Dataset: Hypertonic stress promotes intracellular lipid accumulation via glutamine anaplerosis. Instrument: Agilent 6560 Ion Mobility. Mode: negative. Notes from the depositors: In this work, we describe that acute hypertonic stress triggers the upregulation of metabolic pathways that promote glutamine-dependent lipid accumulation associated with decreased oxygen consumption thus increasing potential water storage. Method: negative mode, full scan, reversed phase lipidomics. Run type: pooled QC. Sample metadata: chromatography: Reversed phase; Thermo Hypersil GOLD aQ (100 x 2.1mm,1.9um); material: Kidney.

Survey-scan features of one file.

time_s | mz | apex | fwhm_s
670 | 735.3834 | 9.4e3 | 7
670 | 611.5260 | 9.3e3 | 8
670 | 604.2875 | 9.2e3 | 6
670 | 933.5350 | 9.2e3 | 7
671 | 245.1028 | 2.4e4 | 10
671 | 788.5339 | 2.3e4 | 9
671 | 127.0399 | 2.2e4 | 10
671 | 719.6176 | 2.1e4 | 8
671 | 231.0874 | 2.1e4 | 13
671 | 808.5446 | 2.0e4 | 7
671 | 766.5349 | 1.9e4 | 10
671 | 111.0451 | 1.9e4 | 9
671 | 735.6131 | 1.9e4 | 11
671 | 663.5861 | 1.8e4 | 11
671 | 677.5699 | 1.8e4 | 12
671 | 871.5443 | 1.8e4 | 8
671 | 691.5870 | 1.8e4 | 10
671 | 841.5159 | 1.7e4 | 13
671 | 613.3183 | 1.7e4 | 8
671 | 679.6182 | 1.7e4 | 11
671 | 747.3848 | 1.7e4 | 6
671 | 740.5195 | 1.7e4 | 7
671 | 563.3058 | 1.6e4 | 10
671 | 765.6255 | 1.6e4 | 11
671 | 495.4414 | 1.6e4 | 12
671 | 823.6657 | 1.6e4 | 9
671 | 265.1478 | 1.5e4 | 9
671 | 273.1339 | 1.4e4 | 13
671 | 565.3046 | 1.4e4 | 8
671 | 491.2767 | 1.4e4 | 6
671 | 403.1968 | 1.4e4 | 11
671 | 705.3465 | 1.4e4 | 6
671 | 587.3105 | 1.3e4 | 8
671 | 759.5286 | 1.3e4 | 7
671 | 605.3519 | 1.3e4 | 7
671 | 475.2886 | 1.3e4 | 11
671 | 187.0609 | 1.3e4 | 11
671 | 579.4976 | 1.3e4 | 8
671 | 581.3127 | 1.3e4 | 9
671 | 415.2324 | 1.3e4 | 11
671 | 345.1555 | 1.3e4 | 11
671 | 763.6315 | 1.3e4 | 9
671 | 585.3048 | 1.3e4 | 9
671 | 617.3193 | 1.3e4 | 8
671 | 503.2846 | 1.3e4 | 11
671 | 673.3497 | 1.2e4 | 8
671 | 547.2662 | 1.2e4 | 8
671 | 313.2382 | 1.2e4 | 11
671 | 543.2830 | 1.2e4 | 8
671 | 527.2741 | 1.2e4 | 7
671 | 575.3482 | 1.2e4 | 6
671 | 631.3212 | 1.2e4 | 7
671 | 143.0710 | 1.2e4 | 4
671 | 299.1494 | 1.2e4 | 6
671 | 689.3523 | 1.2e4 | 7
671 | 619.3146 | 1.2e4 | 7
671 | 607.3657 | 1.2e4 | 5
671 | 597.3148 | 1.2e4 | 6
671 | 626.3040 | 1.2e4 | 8
671 | 783.6328 | 1.1e4 | 6
671 | 583.3147 | 1.1e4 | 7
671 | 579.2940 | 1.1e4 | 5
671 | 879.6996 | 1.1e4 | 7
671 | 805.6516 | 1.1e4 | 7
671 | 612.3108 | 1.1e4 | 7
671 | 287.1160 | 1.1e4 | 11
671 | 770.6190 | 1.1e4 | 6
671 | 567.4607 | 1.1e4 | 8
671 | 521.2585 | 1.1e4 | 4
671 | 273.0979 | 1.1e4 | 12
671 | 867.6926 | 1.1e4 | 6
671 | 761.3929 | 1.1e4 | 7
671 | 535.3133 | 1.0e4 | 8
671 | 681.3757 | 1.0e4 | 6
671 | 477.2694 | 1.0e4 | 9
671 | 923.7207 | 1.0e4 | 6
671 | 467.3724 | 1.0e4 | 10
671 | 763.3975 | 1.0e4 | 4
671 | 627.3351 | 9.9e3 | 7
671 | 685.3698 | 9.9e3 | 5
671 | 591.5344 | 9.9e3 | 8
671 | 565.4815 | 9.8e3 | 6
671 | 515.2439 | 9.5e3 | 5
671 | 775.4121 | 9.5e3 | 6
671 | 443.2266 | 9.3e3 | 8
671 | 624.2868 | 9.3e3 | 5
672 | 721.6237 | 2.5e4 | 8
672 | 155.0712 | 2.4e4 | 10
672 | 749.6290 | 2.3e4 | 10
672 | 621.5456 | 2.1e4 | 11
672 | 665.5642 | 1.9e4 | 11
672 | 459.2285 | 1.9e4 | 13
672 | 605.5505 | 1.8e4 | 10
672 | 709.5943 | 1.8e4 | 11
672 | 793.6572 | 1.7e4 | 10
672 | 665.6030 | 1.7e4 | 10
672 | 579.5329 | 1.5e4 | 11
672 | 779.6455 | 1.5e4 | 9
672 | 521.4932 | 1.5e4 | 14
672 | 677.6040 | 1.4e4 | 9
672 | 341.2325 | 1.3e4 | 10
672 | 865.6973 | 1.3e4 | 7
672 | 199.0059 | 1.3e4 | 10
672 | 139.0764 | 1.3e4 | 7
672 | 589.3035 | 1.3e4 | 8
672 | 501.2681 | 1.2e4 | 7
672 | 723.6433 | 1.2e4 | 8
672 | 639.3471 | 1.2e4 | 5
672 | 157.0504 | 1.2e4 | 6
672 | 643.3396 | 1.2e4 | 8
672 | 509.4201 | 1.2e4 | 10
672 | 259.1183 | 1.2e4 | 12
672 | 649.6088 | 1.1e4 | 9
672 | 705.6006 | 1.1e4 | 8
672 | 652.5585 | 1.1e4 | 7
672 | 429.2115 | 1.0e4 | 9
672 | 557.2783 | 1.0e4 | 6
672 | 509.4557 | 1.0e4 | 9
672 | 389.1818 | 9.9e3 | 6
673 | 649.5746 | 1.7e4 | 10
673 | 787.5236 | 1.2e4 | 17
673 | 453.3953 | 1.1e4 | 12
674 | 918.5465 | 1.5e4 | 8
675 | 734.4788 | 1.7e4 | 7
676 | 129.0190 | 1.3e4 | 5
676 | 893.0582 | 7.8e3 | 63
677 | 817.0504 | 8.6e3 | 69
678 | 664.4193 | 1.1e4 | 8
678 | 581.0259 | 1.0e4 | 65
678 | 694.4310 | 8.2e3 | 5
679 | 629.0361 | 8.9e3 | 6
679 | 393.0076 | 8.2e3 | 4
680 | 786.5202 | 1.5e4 | 23
680 | 705.0408 | 1.0e4 | 67
680 | 1449.0680 | 8.2e3 | 11
680 | 216.9918 | 7.9e3 | 37
681 | 813.5374 | 1.6e4 | 11
681 | 303.0037 | 8.7e3 | 34
682 | 867.5390 | 2.3e4 | 12
682 | 660.4608 | 1.9e4 | 9
682 | 685.5290 | 1.7e4 | 8
682 | 204.9908 | 1.4e4 | 63
682 | 369.0044 | 1.2e4 | 23
682 | 194.9897 | 1.2e4 | 46
682 | 242.9910 | 1.1e4 | 19
682 | 1475.0724 | 1.1e4 | 13
682 | 441.0136 | 9.6e3 | 65
682 | 747.0445 | 9.3e3 | 23
682 | 162.9823 | 8.6e3 | 17
682 | 783.0458 | 8.4e3 | 10
682 | 244.9957 | 8.1e3 | 6
683 | 373.0106 | 1.3e4 | 65
683 | 236.9973 | 1.1e4 | 64
683 | 537.0229 | 1.1e4 | 63
683 | 399.0145 | 1.1e4 | 16
683 | 359.0056 | 1.0e4 | 19
683 | 403.0126 | 9.7e3 | 66
683 | 439.0133 | 9.6e3 | 64
683 | 273.0075 | 9.1e3 | 22
683 | 599.0252 | 8.8e3 | 11
683 | 407.0137 | 8.7e3 | 9
684 | 455.0164 | 1.3e4 | 64
684 | 423.0118 | 1.3e4 | 63
684 | 259.0013 | 1.2e4 | 65
684 | 391.0074 | 1.2e4 | 63
684 | 241.0071 | 1.2e4 | 38
684 | 226.9969 | 1.2e4 | 48
684 | 529.0246 | 1.1e4 | 64
684 | 353.0076 | 1.0e4 | 60
684 | 583.0296 | 1.0e4 | 66
684 | 289.0072 | 9.8e3 | 50
684 | 219.0043 | 7.9e3 | 13
684 | 832.5143 | 7.7e3 | 13
685 | 286.9996 | 1.3e4 | 16
685 | 433.0141 | 1.3e4 | 64
685 | 309.0009 | 1.2e4 | 62
685 | 401.0080 | 1.2e4 | 25
685 | 333.0108 | 1.1e4 | 13
685 | 317.0038 | 1.1e4 | 64
685 | 569.0271 | 1.1e4 | 66
685 | 192.9908 | 1.1e4 | 48
685 | 449.0152 | 1.1e4 | 27
685 | 345.0083 | 1.1e4 | 61
685 | 325.0025 | 1.1e4 | 64
685 | 806.5045 | 1.0e4 | 18
685 | 451.0169 | 1.0e4 | 64
685 | 367.0079 | 1.0e4 | 65
685 | 419.0137 | 1.0e4 | 65
685 | 387.0156 | 9.8e3 | 24
685 | 343.0058 | 9.7e3 | 42
685 | 503.0205 | 9.5e3 | 65
685 | 461.0196 | 8.9e3 | 65
685 | 663.0385 | 7.9e3 | 13
685 | 292.9993 | 7.7e3 | 29
686 | 341.0053 | 1.4e4 | 54
686 | 319.0025 | 1.2e4 | 64
686 | 409.0113 | 1.0e4 | 17
686 | 337.0083 | 9.3e3 | 24
686 | 295.0039 | 8.9e3 | 22
686 | 521.0233 | 8.7e3 | 50
687 | 816.5025 | 1.8e4 | 11
687 | 757.5026 | 1.3e4 | 10
687 | 804.5183 | 9.7e3 | 5
687 | 425.0140 | 9.3e3 | 65
687 | 495.4419 | 9.2e3 | 34
687 | 587.0305 | 9.0e3 | 14
687 | 765.5109 | 8.7e3 | 17
687 | 547.5096 | 8.1e3 | 11
688 | 540.4639 | 2.4e4 | 7
688 | 688.4878 | 2.3e4 | 19
688 | 925.5069 | 1.1e4 | 8
688 | 501.0207 | 9.5e3 | 65
688 | 313.0783 | 8.7e3 | 6
688 | 696.5433 | 7.9e3 | 4
689 | 357.0052 | 1.1e4 | 65
689 | 377.0100 | 1.1e4 | 52
689 | 509.0247 | 9.9e3 | 50
689 | 527.0257 | 9.8e3 | 16
689 | 263.0034 | 8.7e3 | 27
690 | 1478.0474 | 1.3e4 | 12
690 | 383.0111 | 1.2e4 | 65
690 | 437.0171 | 1.1e4 | 67
690 | 397.0124 | 1.1e4 | 60
690 | 629.0326 | 1.0e4 | 60
690 | 591.0308 | 9.9e3 | 67
690 | 517.0212 | 9.8e3 | 63
691 | 1587.0503 | 1.4e4 | 9
691 | 791.5203 | 1.0e4 | 27
691 | 777.0461 | 9.9e3 | 60
691 | 651.0345 | 9.5e3 | 67
691 | 573.0280 | 9.5e3 | 65
691 | 571.0286 | 9.4e3 | 64
691 | 819.0500 | 8.7e3 | 67
691 | 244.9955 | 8.0e3 | 5
691 | 229.1440 | 7.7e3 | 37
692 | 1504.0595 | 1.6e4 | 19
692 | 286.9935 | 1.1e4 | 14
692 | 623.0329 | 1.0e4 | 66
692 | 715.5108 | 9.9e3 | 17
692 | 779.0469 | 9.2e3 | 62
693 | 693.6029 | 1.1e4 | 59
693 | 285.0003 | 1.0e4 | 51
693 | 375.0062 | 1.0e4 | 19
693 | 507.0219 | 9.7e3 | 61
693 | 657.0371 | 9.0e3 | 67
693 | 699.0406 | 8.9e3 | 69
693 | 847.0528 | 8.5e3 | 67
694 | 1613.0636 | 2.0e4 | 9
694 | 664.4192 | 1.9e4 | 9
694 | 601.0302 | 1.1e4 | 66
694 | 743.0438 | 9.2e3 | 51
694 | 911.5544 | 9.1e3 | 24
694 | 843.0526 | 8.6e3 | 66
694 | 851.0543 | 8.5e3 | 38
695 | 951.5212 | 2.1e4 | 10
695 | 694.4308 | 1.6e4 | 9
695 | 563.0260 | 1.0e4 | 66
695 | 371.0108 | 1.0e4 | 63
695 | 567.0264 | 9.8e3 | 65
695 | 783.0461 | 9.8e3 | 55
695 | 645.0325 | 9.8e3 | 68
695 | 479.0209 | 9.7e3 | 61
695 | 703.0407 | 9.6e3 | 65
695 | 693.4704 | 9.5e3 | 4
695 | 283.0044 | 9.5e3 | 20
695 | 753.0452 | 9.1e3 | 64
695 | 729.0426 | 9.0e3 | 68
695 | 853.5683 | 8.2e3 | 8
695 | 219.0042 | 7.7e3 | 6
696 | 301.0047 | 1.1e4 | 38
696 | 615.0316 | 1.0e4 | 67
696 | 467.0161 | 1.0e4 | 66
696 | 613.0294 | 9.9e3 | 66
696 | 361.0092 | 9.9e3 | 66
696 | 493.0214 | 9.8e3 | 65
696 | 276.9973 | 9.1e3 | 16
696 | 883.0556 | 9.0e3 | 64
696 | 781.0477 | 8.7e3 | 66
696 | 327.0041 | 8.4e3 | 39
696 | 305.0201 | 8.1e3 | 41
696 | 901.5117 | 7.7e3 | 13
697 | 339.3268 | 2.6e4 | 8
697 | 351.0073 | 1.3e4 | 65
697 | 331.0021 | 1.2e4 | 64
697 | 693.0378 | 1.1e4 | 66
697 | 495.0202 | 1.0e4 | 66
697 | 525.0241 | 1.0e4 | 67
697 | 765.0457 | 9.9e3 | 66
697 | 491.0203 | 9.7e3 | 68
697 | 903.0568 | 8.3e3 | 69
697 | 409.0142 | 8.1e3 | 13
697 | 1144.9266 | 8.1e3 | 63
697 | 907.0581 | 7.9e3 | 65
697 | 251.0033 | 7.9e3 | 24
698 | 547.0252 | 1.3e4 | 65
698 | 280.9988 | 1.2e4 | 51
698 | 465.0177 | 1.2e4 | 66
698 | 487.0199 | 1.2e4 | 65
698 | 435.0138 | 1.1e4 | 65
698 | 543.0258 | 1.1e4 | 66
698 | 557.0270 | 1.1e4 | 63
698 | 381.0080 | 1.1e4 | 64
698 | 667.0374 | 1.0e4 | 53
698 | 625.0330 | 1.0e4 | 66
698 | 230.9875 | 1.0e4 | 48
698 | 687.0390 | 9.8e3 | 67
698 | 653.0365 | 9.8e3 | 67
698 | 797.0487 | 9.7e3 | 67
698 | 721.0421 | 9.7e3 | 50
698 | 257.0030 | 9.5e3 | 44
698 | 599.0287 | 9.3e3 | 64
698 | 865.0539 | 8.7e3 | 65
698 | 829.0515 | 8.5e3 | 38
698 | 859.0533 | 8.2e3 | 66
698 | 891.0566 | 8.0e3 | 68
699 | 769.5027 | 2.6e4 | 8
699 | 291.0058 | 1.3e4 | 63
699 | 511.0228 | 1.1e4 | 66
699 | 379.0087 | 1.0e4 | 65
699 | 349.0067 | 1.0e4 | 60
699 | 427.0156 | 1.0e4 | 65
699 | 457.0164 | 9.8e3 | 43
699 | 565.0268 | 9.8e3 | 66
699 | 665.0368 | 9.7e3 | 67
699 | 459.0190 | 9.7e3 | 68
699 | 673.0373 | 9.5e3 | 68
699 | 264.9913 | 9.4e3 | 24
699 | 299.0040 | 9.3e3 | 17
699 | 375.0086 | 9.1e3 | 15
699 | 649.0342 | 8.9e3 | 64
699 | 825.0506 | 8.8e3 | 66
699 | 799.0502 | 8.8e3 | 66
699 | 222.9990 | 8.4e3 | 25
699 | 911.0588 | 7.8e3 | 66
700 | 623.5624 | 1.9e4 | 47
700 | 527.0235 | 1.1e4 | 49
700 | 675.0375 | 1.1e4 | 66
700 | 679.0375 | 1.0e4 | 67
700 | 365.0111 | 9.6e3 | 64
700 | 767.0456 | 9.4e3 | 66
700 | 297.0028 | 9.1e3 | 32
700 | 801.0490 | 9.1e3 | 32
700 | 347.0090 | 8.7e3 | 22
700 | 885.0555 | 8.7e3 | 38
700 | 837.0513 | 8.3e3 | 66
701 | 714.5062 | 2.2e4 | 27
701 | 726.5305 | 1.6e4 | 7
701 | 399.0110 | 1.2e4 | 66
701 | 551.0265 | 1.2e4 | 66
701 | 577.0286 | 1.1e4 | 64
701 | 463.0175 | 1.0e4 | 29
701 | 641.0343 | 1.0e4 | 66
701 | 691.0381 | 9.9e3 | 67
701 | 659.0346 | 9.6e3 | 68
701 | 821.0500 | 8.6e3 | 67
701 | 793.0483 | 8.6e3 | 68
701 | 857.0533 | 8.3e3 | 65
701 | 915.0573 | 8.3e3 | 63
701 | 855.0526 | 8.1e3 | 75
701 | 867.0546 | 7.9e3 | 61
702 | 619.5666 | 2.2e4 | 30
702 | 621.5788 | 1.5e4 | 33
702 | 477.0199 | 1.1e4 | 65
702 | 1449.0229 | 1.0e4 | 5
702 | 609.0316 | 1.0e4 | 68
702 | 900.5761 | 9.4e3 | 7
702 | 811.0499 | 9.1e3 | 66
702 | 751.5242 | 9.1e3 | 8
702 | 815.0508 | 8.9e3 | 68
702 | 785.0469 | 8.6e3 | 69
702 | 833.0521 | 8.3e3 | 67
702 | 869.0542 | 8.3e3 | 68
703 | 1475.0340 | 2.5e4 | 8
703 | 1492.0141 | 2.1e4 | 8
703 | 483.0186 | 1.1e4 | 66
703 | 689.0390 | 9.6e3 | 66
703 | 827.0510 | 8.9e3 | 53
703 | 889.0558 | 8.2e3 | 64
704 | 551.5311 | 1.4e4 | 43
704 | 721.5466 | 1.1e4 | 5
704 | 749.0447 | 1.0e4 | 44
704 | 627.0322 | 9.8e3 | 68
704 | 739.0435 | 9.5e3 | 64
704 | 778.5434 | 8.7e3 | 10
704 | 624.5652 | 8.5e3 | 31
704 | 485.0215 | 8.1e3 | 8
705 | 782.5057 | 2.6e4 | 18
705 | 515.0216 | 1.1e4 | 66
705 | 611.0311 | 1.1e4 | 65
705 | 661.0355 | 1.0e4 | 66
705 | 607.0324 | 1.0e4 | 65
705 | 1501.0528 | 9.8e3 | 14
705 | 637.0345 | 9.6e3 | 67
705 | 707.0415 | 9.4e3 | 67
705 | 283.0029 | 8.7e3 | 18
705 | 347.0048 | 8.3e3 | 29
705 | 853.6773 | 7.8e3 | 6
705 | 933.0589 | 7.8e3 | 61
705 | 271.0027 | 7.7e3 | 11
706 | 893.5548 | 1.8e4 | 10
